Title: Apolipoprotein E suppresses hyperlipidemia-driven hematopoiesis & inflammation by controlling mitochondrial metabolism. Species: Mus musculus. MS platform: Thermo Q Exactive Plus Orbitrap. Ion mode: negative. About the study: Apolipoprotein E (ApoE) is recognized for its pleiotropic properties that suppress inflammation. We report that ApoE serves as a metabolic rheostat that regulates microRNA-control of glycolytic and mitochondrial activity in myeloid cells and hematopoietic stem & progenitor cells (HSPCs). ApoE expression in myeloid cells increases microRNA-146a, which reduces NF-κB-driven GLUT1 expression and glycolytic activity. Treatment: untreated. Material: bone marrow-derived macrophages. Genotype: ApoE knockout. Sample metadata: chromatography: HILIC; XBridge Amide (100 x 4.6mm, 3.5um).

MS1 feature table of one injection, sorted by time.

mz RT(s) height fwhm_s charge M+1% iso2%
296.135 507 1.2e5 10 - - -
190.004 507 1.1e5 15 - - -
360.131 507 1.1e5 12 - - -
166.015 507 8.2e4 20 - - -
180.075 507 7.0e4 8 - - -
120.057 507 5.4e4 29 - - -
240.022 507 4.7e4 12 - - -
97.041 507 4.0e4 32 - - -
210.004 509 2.8e5 17 1 15 -
262.070 509 2.7e5 15 - - -
253.999 509 1.6e5 15 - - -
248.973 509 1.4e5 57 - - -
174.030 509 1.3e5 15 - - -
137.991 509 9.4e4 47 - - -
82.030 509 9.1e4 73 - - -
88.994 509 7.5e4 44 - - -
132.030 509 6.8e4 29 - - -
185.013 509 6.6e4 22 - - -
216.044 509 5.6e4 13 - - -
255.997 509 5.3e4 13 - - -
324.094 509 5.3e4 10 - - -
201.040 509 5.1e4 8 - - -
227.165 509 4.0e4 15 - - -
199.009 509 3.6e4 12 - - -
351.112 509 3.6e4 10 - - -
144.030 511 4.2e5 17 - - -
135.045 511 3.5e5 118 - - -
116.067 511 2.1e5 12 - - -
116.075 511 1.7e5 18 - - -
117.069 511 1.3e5 15 - - -
89.002 511 1.0e5 18 - - -
214.946 511 7.1e4 10 - - -
218.040 511 6.4e4 12 - - -
336.899 511 6.1e4 22 - - -
140.956 511 4.9e4 37 - - -
116.058 511 4.7e4 13 - - -
244.943 511 4.5e4 10 - - -
89.199 511 4.3e4 17 - - -
251.981 511 4.1e4 17 - - -
141.037 511 3.4e4 19 - - -
